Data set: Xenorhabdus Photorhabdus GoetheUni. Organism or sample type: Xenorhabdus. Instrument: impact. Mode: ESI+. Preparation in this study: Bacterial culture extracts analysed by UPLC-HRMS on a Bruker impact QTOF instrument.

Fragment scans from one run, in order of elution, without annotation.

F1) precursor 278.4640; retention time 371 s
95.084 9
97.099 5
101.106 5
129.101 100
130.103 6
257.197 23

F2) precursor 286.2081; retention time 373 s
96.079 50
98.095 18
114.090 64
129.101 45
221.189 61
239.201 19
250.216 19
268.227 91
269.230 17
272.201 100

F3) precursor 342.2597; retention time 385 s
96.080 30
116.069 60
129.101 100
226.143 35
292.212 24
333.254 52
337.758 80
338.008 60
338.257 25
342.260 31

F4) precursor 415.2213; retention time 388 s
129.101 45
130.064 47
159.092 100
170.060 22
392.711 47
393.212 24
401.224 57
401.725 20
406.709 28
415.222 19

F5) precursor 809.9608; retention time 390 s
263.139 12
360.191 100
361.195 17
459.260 7

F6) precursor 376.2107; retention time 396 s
120.079 100
129.101 45
216.098 12
233.164 11
276.170 10
331.189 17
353.700 53
354.201 19
362.213 24
362.714 9

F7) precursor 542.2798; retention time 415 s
116.068 13
132.101 10
172.983 82
253.045 32
269.042 24
271.056 100
272.059 19
273.052 17
312.227 18
425.311 74

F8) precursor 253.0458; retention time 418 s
95.085 7
96.078 9
122.095 20
124.111 100
125.114 14
137.094 7
182.968 10
197.991 9
234.221 30
235.206 10

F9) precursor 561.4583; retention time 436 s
195.135 100
196.139 11
292.224 15

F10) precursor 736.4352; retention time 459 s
129.100 26
133.084 29
206.130 17
213.144 18
268.224 25
338.172 19
357.211 28
369.215 100
641.369 18
736.436 33

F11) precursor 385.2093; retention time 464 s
95.083 5
96.080 6
102.089 6
129.101 26
144.080 7
160.076 6
177.102 5
261.158 5
367.199 9
385.209 100

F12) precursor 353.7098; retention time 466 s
127.110 94
129.100 59
133.064 33
149.058 41
159.044 83
200.103 42
215.106 98
232.133 100
233.116 37
250.144 60

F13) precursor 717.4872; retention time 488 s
129.101 25
133.084 17
227.175 15
247.144 37
342.218 32
360.227 40
445.315 14
473.310 47
586.396 19
717.490 100

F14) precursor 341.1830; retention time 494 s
95.084 4
101.105 3
110.095 2
129.101 15
134.096 2
159.044 2
192.100 6
220.092 2
240.231 3
341.184 100

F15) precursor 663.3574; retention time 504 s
102.066 28
109.073 23
124.079 39
129.090 19
131.087 32
133.084 100
146.093 21
147.101 20
177.112 39
405.201 41

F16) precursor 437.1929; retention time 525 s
107.084 4
108.087 3
111.043 1
119.084 15
120.087 8
129.102 2
135.079 5
136.082 4
303.120 2
437.193 100

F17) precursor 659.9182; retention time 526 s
102.065 43
109.074 23
124.079 31
131.086 32
133.084 100
146.092 32
147.100 20
153.101 21
168.104 18
177.111 46

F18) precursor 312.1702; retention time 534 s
95.083 11
105.068 14
122.059 100
123.062 12
124.112 15
171.092 16
221.190 18
263.239 18
269.114 12
280.263 36

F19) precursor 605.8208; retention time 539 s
143.072 14
144.079 8
357.177 16
412.705 11
413.204 100
413.706 46
414.204 63
414.706 29
415.203 26
415.704 10

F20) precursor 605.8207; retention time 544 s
102.066 16
109.074 21
124.079 20
131.087 22
133.084 100
146.093 23
177.112 34
413.204 44
413.706 16
414.205 33

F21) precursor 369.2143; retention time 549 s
257.162 2
268.263 10
269.266 1
369.214 100

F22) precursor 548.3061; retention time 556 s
318.166 23
318.667 11
374.193 100
374.694 48
375.193 50
375.694 21
376.192 18
384.198 30
384.700 15
385.197 15

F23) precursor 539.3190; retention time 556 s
310.181 6
366.206 100
366.708 45
367.210 11
539.318 5

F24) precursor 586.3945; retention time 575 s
103.072 12
133.085 28
191.129 11
228.103 11
228.138 10
234.222 35
252.233 83
253.235 15
284.162 16
584.442 100

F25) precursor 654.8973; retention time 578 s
112.074 18
133.085 16
140.069 19
211.108 69
282.181 40
310.175 100
423.260 31
643.909 20
644.411 18
654.898 17

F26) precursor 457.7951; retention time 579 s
241.155 15
249.147 10
332.222 100
333.225 20
377.200 18
378.205 13
436.320 82
437.322 22
449.284 20
454.334 16

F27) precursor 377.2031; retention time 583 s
100.110 39
118.041 12
129.099 18
212.163 26
234.223 12
240.160 27
260.237 32
356.293 18
360.326 15
377.204 100

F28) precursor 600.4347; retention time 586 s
96.079 28
122.094 26
133.085 24
221.189 32
250.217 30
268.227 23
428.291 15
582.427 51
583.429 21
600.437 100

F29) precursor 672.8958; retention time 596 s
168.101 8
239.139 19
310.212 8
369.214 8
661.907 14
662.409 12
668.481 7
669.892 12
670.393 10
672.898 100

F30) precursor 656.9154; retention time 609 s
154.086 22
166.086 66
168.102 61
197.129 23
225.122 100
237.123 41
286.177 24
296.196 68
324.190 71
336.192 25
